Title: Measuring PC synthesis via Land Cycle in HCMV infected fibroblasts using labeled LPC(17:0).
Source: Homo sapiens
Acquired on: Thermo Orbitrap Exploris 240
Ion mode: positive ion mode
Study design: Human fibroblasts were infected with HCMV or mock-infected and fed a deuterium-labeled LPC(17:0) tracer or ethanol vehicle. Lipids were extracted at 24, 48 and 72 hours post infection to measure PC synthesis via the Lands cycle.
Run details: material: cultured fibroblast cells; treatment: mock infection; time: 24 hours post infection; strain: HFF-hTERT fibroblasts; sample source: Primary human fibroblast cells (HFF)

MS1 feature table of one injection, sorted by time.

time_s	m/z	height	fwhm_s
560	709.7183	2.7e5	5
560	694.6821	2.6e5	4
560	688.6004	2.4e5	4
560	763.7462	2.1e5	3
560	1300.2820	2.1e5	3
560	723.7339	2.0e5	4
560	694.6524	1.7e5	4
560	697.6279	1.4e5	4
560	791.7777	1.4e5	4
560	716.6338	1.3e5	4
560	1062.9040	1.1e5	4
560	710.6453	1.1e5	6
560	690.6569	1.0e5	3
560	802.5855	9.8e4	3
560	1048.8153	9.2e4	4
560	1348.2668	7.7e4	4
560	749.7289	7.2e4	4
560	1030.8048	7.2e4	9
560	730.5846	7.1e4	4
560	766.6111	6.9e4	4
561	740.6148	2.5e5	4
561	780.5515	1.7e5	6
561	679.4310	2.4e5	5
561	804.6844	2.2e5	15
561	885.7140	1.2e5	9
562	854.6994	2.6e5	18
562	904.7152	1.1e5	22
563	777.7834	6.6e5	4
563	481.4251	3.6e5	6
563	763.7669	1.2e5	3
563	692.6187	1.2e5	5
563	685.6159	9.1e4	13
563	702.6574	7.6e4	4
563	724.6399	6.8e4	4
563	698.6422	7.5e5	4
563	803.7777	1.3e5	4
563	697.6086	1.2e5	5
563	605.5482	1.0e5	5
563	805.6874	9.9e4	16
564	740.6763	7.3e5	6
564	712.6452	4.9e5	7
564	691.5274	1.1e5	6
564	743.5413	8.9e4	6
565	509.4564	3.2e5	6
565	686.6113	1.0e5	4
565	1300.1233	8.9e4	4
565	769.7083	7.3e4	4
566	770.7046	2.3e5	5
566	625.5769	1.6e5	4
566	691.5652	9.6e4	5
566	783.5336	9.4e4	4
566	705.5176	8.1e4	6
566	784.7204	7.4e4	5
566	709.5291	6.3e4	5
566	712.6815	9.5e5	5
566	684.6501	6.2e5	5
566	1272.1289	3.9e5	3
566	663.5325	3.2e5	4
566	715.5463	2.6e5	4
566	698.6659	2.2e5	4
566	656.6173	7.7e4	3
566	928.7599	6.4e4	13
567	669.6138	1.7e5	4
567	847.7002	9.1e4	11
568	830.6995	5.2e5	16
568	880.7151	1.9e5	25
568	684.6135	1.9e5	50
568	634.6499	6.3e5	5
568	922.7254	2.0e5	27
568	846.2927	1.7e5	4
568	735.7702	1.3e5	4
568	815.6716	8.3e4	8
568	836.6484	7.5e4	8
569	846.6965	1.8e5	12
569	656.6325	9.1e4	3
570	652.6605	8.5e5	4
570	674.6434	2.1e5	4
570	753.7809	1.8e5	4
570	752.7131	6.2e4	6
570	872.7103	9.4e5	16
570	814.6684	1.3e5	6
570	668.6189	1.1e5	6
570	736.6609	9.5e4	4
571	673.5748	6.7e4	6
572	660.6654	1.1e5	4
573	874.7169	1.6e5	17
573	678.6765	1.3e5	4
573	696.6143	6.8e4	11
573	646.6500	2.8e5	5
573	385.3467	6.7e4	6
574	980.2782	3.8e5	4
574	664.6605	3.5e5	5
574	765.7814	1.1e5	5
574	840.6843	9.2e4	8
575	686.6426	1.9e5	5
575	694.6349	1.1e5	6
576	898.7260	9.5e5	14
576	856.7156	1.8e5	20
576	778.7292	6.5e4	6
578	906.7309	7.3e4	17
578	703.5854	3.9e5	6
578	768.7078	2.1e5	6
579	509.4564	9.9e4	7
582	858.6941	7.8e4	6
583	924.7406	1.1e5	26
584	948.7411	6.9e4	25
584	886.7255	6.5e4	19
587	678.6763	5.2e5	4
587	660.6655	3.8e5	4
588	700.6581	2.6e5	4
588	779.7968	1.9e5	4
589	636.6654	9.0e4	4
589	920.3110	7.8e4	4
592	967.8203	1.2e5	10
592	629.6065	7.1e4	4
592	768.7072	4.5e5	6
592	740.6765	3.0e5	5
592	509.4564	1.5e5	6
592	725.6410	7.7e4	5
593	703.5851	7.7e5	5
593	1054.2970	2.7e5	4
593	537.4877	9.7e4	4
593	628.6028	9.0e4	5
593	675.5900	1.1e5	4
593	635.5979	9.4e4	5
593	670.6327	7.9e4	5
594	754.7284	8.7e4	5
594	1391.9782	8.2e4	11
594	882.7297	6.8e4	28
595	696.6501	1.1e5	6
595	780.7446	6.8e4	6
596	680.6918	7.7e4	4
596	701.6059	6.8e4	6
597	1390.9745	1.3e5	9
597	451.4874	1.0e5	4
597	473.4693	8.4e4	4
597	1395.9307	7.8e4	9
597	764.6916	8.5e4	3
598	832.7151	7.9e4	20
599	874.7250	1.3e5	16
600	858.7306	1.1e5	18
600	902.7482	7.3e4	14
602	722.6661	1.7e5	4
602	727.6223	8.0e4	4
602	806.7600	7.1e4	4
602	1421.9448	6.3e4	9
603	900.7415	3.3e5	15
604	1416.9902	1.2e5	11
604	724.5279	1.2e5	6
604	926.7568	1.6e5	18
606	679.6031	1.6e5	4
607	687.6766	7.6e4	5
609	1443.0057	9.9e4	13
609	766.7076	1.4e5	6
609	687.5688	8.4e4	6
610	810.7548	4.6e5	6
610	731.6161	1.9e5	5
610	383.3309	1.5e5	5
611	1447.9586	8.1e4	14
611	632.5385	7.4e4	5
612	1128.3155	2.4e5	4
612	604.6029	1.0e5	4
612	1392.9897	7.4e4	9
612	818.7393	6.3e4	4
613	969.8355	1.2e5	9
614	630.6185	5.3e5	5
615	1401.9790	6.7e4	11
616	1419.0058	3.0e5	10
616	1423.9610	1.7e5	12
617	1402.9833	6.8e4	10
618	1445.9438	9.1e4	11
620	768.7084	1.5e5	6
620	782.7595	8.1e4	5
621	796.7390	2.4e5	6
621	698.6660	9.1e4	5
621	731.6161	3.6e5	5
621	1469.0213	7.0e4	19
622	702.5431	6.8e4	7
622	1445.0213	2.4e5	11
622	724.6818	1.1e5	8
623	808.7755	7.2e4	6
624	1449.9765	1.6e5	11
625	1471.9587	6.8e4	12
628	501.5003	6.9e4	4
628	750.6971	6.9e4	4
629	479.5186	1.3e5	4
629	1433.0213	9.4e4	9
629	1202.3339	2.5e5	4
629	1471.0365	1.7e5	9
631	1476.9953	9.0e4	13
632	655.5659	9.6e4	6
633	812.6549	2.8e5	4
633	896.7473	2.6e5	4
633	795.6291	6.5e4	4
633	817.6108	6.4e4	4
634	1475.9901	1.1e5	15
634	503.3562	8.3e4	83
634	1422.0225	7.8e4	8
637	681.5820	9.8e4	6
638	1447.0364	3.8e5	11
